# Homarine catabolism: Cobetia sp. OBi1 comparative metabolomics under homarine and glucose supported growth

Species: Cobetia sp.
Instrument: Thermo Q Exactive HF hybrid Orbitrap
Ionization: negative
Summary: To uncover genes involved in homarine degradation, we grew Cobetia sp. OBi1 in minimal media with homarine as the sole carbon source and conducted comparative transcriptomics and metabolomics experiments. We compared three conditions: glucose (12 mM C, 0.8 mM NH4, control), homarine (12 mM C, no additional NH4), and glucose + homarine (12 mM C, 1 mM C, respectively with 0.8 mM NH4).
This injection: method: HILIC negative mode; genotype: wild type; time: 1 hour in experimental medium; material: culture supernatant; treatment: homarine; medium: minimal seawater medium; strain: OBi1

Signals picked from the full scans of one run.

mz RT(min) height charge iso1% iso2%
171.066 2.22 9.7e5 - - -
172.040 2.22 9.2e5 - - -
136.070 2.22 6.3e5 - - -
131.071 2.22 5.7e5 - - -
143.071 2.22 5.7e5 - - -
200.129 2.22 4.7e5 - - -
121.029 2.24 2.8e6 1 6 -
137.027 2.24 7.2e5 - - -
151.006 2.24 5.3e5 - - -
113.035 2.24 4.4e5 - - -
61.987 2.25 3.9e6 - - -
186.113 2.25 7.4e5 - - -
138.019 2.27 7.7e6 1 7 -
94.029 2.27 2.7e6 1 6 -
106.040 2.27 1.5e6 - - -
166.054 2.29 1.3e6 - - -
237.092 2.33 8.0e6 1 9 -
75.008 2.33 9.2e5 - - -
106.040 2.38 2.9e6 - - -
61.987 2.42 3.9e6 - - -
172.958 2.42 1.4e6 - - -
411.058 2.42 4.6e5 - - -
214.080 2.42 4.1e5 - - -
61.987 2.48 4.0e6 - - -
135.944 2.48 1.1e6 - - -
94.029 2.51 1.9e6 - - -
61.987 2.57 3.9e6 - - -
75.008 2.57 3.0e6 - - -
106.040 2.62 3.7e6 - - -
135.944 2.62 1.2e6 - - -
107.035 2.62 7.8e5 - - -
132.056 2.62 4.6e5 - - -
91.029 2.62 4.1e5 - - -
139.965 2.68 1.7e7 - - -
79.956 2.70 4.4e5 - - -
106.040 2.73 5.4e6 1 5 -
83.024 2.73 1.6e6 - - -
107.035 2.73 1.0e6 - - -
109.040 2.73 9.2e5 - - -
82.040 2.73 8.1e5 - - -
141.961 2.73 7.4e5 - - -
91.029 2.73 6.8e5 - - -
65.013 2.73 5.4e5 - - -
92.024 2.73 4.1e5 - - -
145.051 2.73 4.1e5 - - -
308.902 2.74 4.8e5 - - -
132.056 2.76 5.8e5 - - -
135.944 2.80 1.3e6 - - -
153.981 2.87 7.0e5 - - -
119.975 2.91 9.2e5 - - -
95.979 2.91 8.6e5 - - -
75.008 2.93 9.9e5 - - -
229.018 2.93 5.1e5 - - -
133.991 2.94 1.6e6 - - -
96.976 2.96 5.6e5 - - -
129.060 3.02 6.2e6 - - -
80.964 3.06 1.2e6 - - -
61.987 3.08 3.9e6 - - -
133.991 3.10 2.2e6 - - -
228.034 3.14 2.7e6 - - -
136.991 3.25 3.2e6 - - -
95.979 3.26 8.4e5 - - -
173.986 3.29 2.0e6 1 8 5
200.002 3.29 1.8e6 1 8 -
227.997 3.36 3.1e6 1 8 -
225.982 3.36 1.2e6 - - -
96.976 3.46 6.4e5 - - -
168.066 3.46 4.9e5 1 9 -
80.964 3.49 8.5e5 - - -
152.035 3.51 9.1e5 - - -
106.040 3.54 1.9e6 - - -
109.040 3.54 4.4e5 - - -
107.035 3.54 4.2e5 - - -
138.019 3.58 2.4e6 - - -
94.029 3.60 1.4e6 - - -
355.975 3.63 8.0e5 - - -
106.040 3.65 1.8e6 - - -
135.944 3.66 1.2e6 - - -
61.987 3.80 4.3e6 - - -
115.026 3.81 4.8e6 1 4 -
114.019 3.81 2.6e6 - - -
106.040 3.83 3.5e6 1 5 -
107.035 3.83 8.7e5 - - -
109.040 3.83 4.4e5 - - -
132.056 3.83 4.2e5 - - -
229.018 3.88 2.0e6 1 8 -
256.029 3.88 8.3e5 1 12 6
242.013 3.88 5.1e5 1 15 -
80.964 3.89 1.0e6 - - -
135.944 3.92 1.3e6 1 6 -
116.928 3.92 6.0e5 - - -
76.969 3.94 2.0e6 - - -
95.979 3.94 8.8e5 - - -
135.944 4.05 1.3e6 - - -
109.040 4.08 4.4e5 - - -
107.035 4.15 4.3e5 - - -
227.997 4.20 1.7e6 - - -
154.947 4.21 4.4e5 - - -
116.928 4.23 5.0e5 - - -
94.029 4.26 8.1e5 1 6 -
235.954 4.35 5.6e5 - - -
123.027 4.46 1.3e6 - - -
325.185 4.49 5.5e5 - - -
62.984 4.53 1.4e6 - - -
122.024 4.58 2.5e7 1 7 1
318.988 4.58 6.2e5 - - -
209.949 4.63 1.1e7 - - -
61.862 4.63 5.0e5 - - -
106.040 4.64 2.4e6 - - -
62.013 4.64 5.3e5 - - -
107.035 4.64 5.2e5 - - -
179.087 4.75 9.1e5 - - -
61.862 4.75 6.1e5 - - -
94.029 4.77 2.2e6 - - -
61.862 4.80 6.9e5 - - -
106.040 4.83 4.1e6 - - -
107.035 4.83 1.0e6 - - -
243.900 4.83 7.2e5 - - -
211.947 4.86 1.6e6 - - -
210.950 4.87 1.5e6 - - -
61.961 4.87 4.3e5 - - -
146.965 4.94 2.0e6 - - -
303.936 4.94 8.0e5 - - -
322.070 4.98 5.8e5 - - -
61.978 5.00 1.6e6 - - -
106.040 5.00 1.1e6 - - -
124.983 5.00 7.6e5 - - -
214.081 5.02 5.2e5 - - -
61.978 5.08 1.8e6 - - -
161.913 5.08 6.9e5 - - -
61.998 5.08 4.6e5 - - -
62.032 5.10 4.9e5 - - -
62.023 5.13 5.0e5 - - -
61.974 5.13 4.1e5 - - -
273.077 5.19 4.4e5 - - -
61.978 5.22 1.9e6 - - -
106.040 5.26 3.6e6 - - -
83.024 5.26 9.1e5 - - -
61.962 5.26 5.0e5 - - -
62.013 5.28 5.4e5 - - -
62.023 5.28 4.4e5 - - -
61.862 5.32 1.5e6 - - -
227.639 5.32 5.4e5 - - -
61.978 5.35 2.2e6 - - -
106.040 5.42 1.5e6 - - -
61.862 5.44 1.3e6 - - -
92.050 5.47 9.2e6 1 8 -
62.000 5.48 4.8e5 - - -
170.084 5.50 3.5e6 - - -
366.147 5.50 8.3e5 - - -
177.067 5.51 2.0e6 1 14 -
94.029 5.51 5.2e5 - - -
230.102 5.53 1.7e6 - - -
62.032 5.53 5.5e5 - - -
62.113 5.54 1.7e6 - - -
61.862 5.54 1.5e6 - - -
322.157 5.55 1.6e6 1 19 -
335.089 5.55 1.1e6 - - -
227.637 5.55 5.0e5 - - -
171.088 5.55 4.9e5 - - -
203.119 5.55 4.4e5 - - -
248.113 5.55 4.2e5 - - -
229.098 5.57 1.1e7 - - -
270.125 5.57 9.5e5 - - -
62.013 5.57 7.3e5 - - -
198.041 5.58 2.1e6 - - -
61.962 5.58 9.4e5 - - -
215.083 5.60 5.1e5 - - -
62.006 5.60 4.2e5 - - -
185.108 5.61 2.7e6 1 23 -
247.109 5.61 2.2e6 - - -
355.091 5.61 8.6e5 - - -
180.030 5.61 5.5e5 - - -
136.040 5.63 5.8e7 1 8 -
110.060 5.63 4.6e6 - - -
62.013 5.63 6.8e5 - - -
62.023 5.63 6.3e5 - - -
154.050 5.63 5.4e5 - - -
448.149 5.63 4.1e5 - - -
336.085 5.64 7.7e5 - - -
199.036 5.67 1.9e6 - - -
61.951 5.67 6.4e5 - - -
62.032 5.69 6.5e5 - - -
61.942 5.69 5.6e5 - - -
62.991 5.70 1.9e6 - - -
218.042 5.73 9.8e5 - - -
61.978 5.74 2.6e6 - - -
61.997 5.74 1.6e6 - - -
61.974 5.74 5.1e5 - - -
61.987 5.79 1.4e9 - - -
62.984 5.79 6.5e6 - - -
106.040 5.79 1.9e6 - - -
146.965 5.79 1.0e6 - - -
63.991 5.80 1.3e7 - - -
325.185 5.80 5.4e5 - - -
83.024 5.80 5.0e5 - - -
62.023 5.82 6.2e5 - - -
227.633 5.85 6.1e5 - - -
124.983 5.86 5.3e5 - - -
179.087 5.90 1.7e6 - - -
